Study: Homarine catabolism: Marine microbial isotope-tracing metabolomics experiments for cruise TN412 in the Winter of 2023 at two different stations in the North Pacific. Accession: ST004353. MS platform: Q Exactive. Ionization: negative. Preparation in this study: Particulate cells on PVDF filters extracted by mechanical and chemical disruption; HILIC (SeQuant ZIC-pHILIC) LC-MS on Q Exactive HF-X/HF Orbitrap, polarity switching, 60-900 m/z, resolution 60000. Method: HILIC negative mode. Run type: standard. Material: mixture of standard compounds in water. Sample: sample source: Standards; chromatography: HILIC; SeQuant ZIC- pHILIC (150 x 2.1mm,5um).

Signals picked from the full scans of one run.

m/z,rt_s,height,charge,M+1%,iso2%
300.924,830,4.8e4,-,-,-
61.002,831,2.0e5,-,-,-
174.940,831,3.8e4,-,-,-
394.868,831,2.6e4,-,-,-
221.938,832,3.4e4,-,-,-
61.027,834,8.1e4,-,-,-
103.998,835,1.7e5,-,-,-
135.982,835,4.8e4,-,-,-
214.080,836,1.3e5,-,-,-
61.004,836,6.7e4,-,-,-
96.959,836,3.6e4,-,-,-
114.935,836,2.7e4,-,-,-
327.057,837,4.9e4,-,-,-
71.013,837,1.8e5,-,-,-
61.027,837,7.4e4,-,-,-
157.011,839,3.7e4,-,-,-
72.992,841,3.3e4,-,-,-
99.044,841,2.8e4,-,-,-
61.017,842,1.2e5,-,-,-
187.958,842,3.8e4,-,-,-
256.236,842,3.2e4,-,-,-
270.965,842,3.1e4,-,-,-
123.901,842,2.8e4,-,-,-
123.953,842,2.1e4,-,-,-
94.992,843,7.1e4,-,-,-
172.994,843,4.2e4,-,-,-
226.902,843,3.2e4,-,-,-
165.019,843,3.0e4,-,-,-
228.070,843,2.7e4,-,-,-
89.023,844,8.8e4,-,-,-
221.445,845,3.6e4,-,-,-
274.945,845,2.9e4,-,-,-
230.967,847,3.7e4,-,-,-
348.881,848,4.0e4,-,-,-
221.439,848,3.0e4,-,-,-
95.975,849,2.6e4,-,-,-
91.029,850,8.8e4,-,-,-
132.056,850,8.4e4,-,-,-
78.918,850,2.7e4,-,-,-
83.024,851,1.3e5,-,-,-
206.952,851,1.1e5,-,-,-
107.035,851,1.0e5,-,-,-
158.963,851,5.9e4,-,-,-
169.098,851,3.6e4,-,-,-
263.912,851,3.3e4,-,-,-
228.070,851,2.9e4,-,-,-
61.017,852,8.5e4,-,-,-
94.992,852,7.7e4,-,-,-
61.027,852,7.6e4,-,-,-
151.039,852,4.1e4,-,-,-
114.933,852,2.1e4,-,-,-
65.013,853,7.7e4,-,-,-
92.024,853,6.3e4,-,-,-
145.123,853,5.1e4,-,-,-
243.434,853,4.9e4,-,-,-
300.924,853,4.5e4,-,-,-
95.024,853,3.1e4,-,-,-
255.424,853,2.3e4,-,-,-
74.024,854,4.1e4,-,-,-
112.984,854,3.1e4,-,-,-
271.105,855,4.4e4,-,-,-
312.897,855,4.3e4,-,-,-
243.932,855,4.0e4,-,-,-
170.996,855,2.5e4,-,-,-
61.027,856,6.5e4,-,-,-
173.977,856,4.8e4,-,-,-
250.963,856,4.1e4,-,-,-
257.948,856,3.6e4,-,-,-
194.970,856,3.5e4,-,-,-
158.016,856,2.6e4,-,-,-
311.085,857,8.6e4,-,-,-
141.001,857,8.3e4,-,-,-
102.055,857,5.5e4,-,-,-
123.901,857,2.8e4,-,-,-
255.923,859,1.1e5,-,-,-
187.958,859,4.3e4,-,-,-
199.170,859,4.1e4,-,-,-
180.958,860,2.7e4,-,-,-
145.973,860,3.8e4,-,-,-
195.947,860,3.6e4,-,-,-
95.975,861,3.2e4,-,-,-
253.925,862,4.5e4,-,-,-
112.984,862,2.4e4,-,-,-
221.439,863,3.7e4,-,-,-
226.900,863,2.4e4,-,-,-
211.912,864,3.2e4,-,-,-
61.017,865,1.1e5,-,-,-
148.112,865,4.5e4,-,-,-
214.080,866,1.4e5,-,-,-
220.945,866,6.9e4,-,-,-
463.011,866,5.1e4,-,-,-
382.878,866,3.4e4,-,-,-
187.958,867,2.9e4,-,-,-
96.008,867,1.9e4,-,-,-
61.017,868,2.0e5,-,-,-
114.933,868,4.1e4,-,-,-
415.864,868,3.7e4,-,-,-
78.918,868,3.4e4,-,-,-
208.449,868,3.3e4,-,-,-
174.940,868,2.9e4,-,-,-
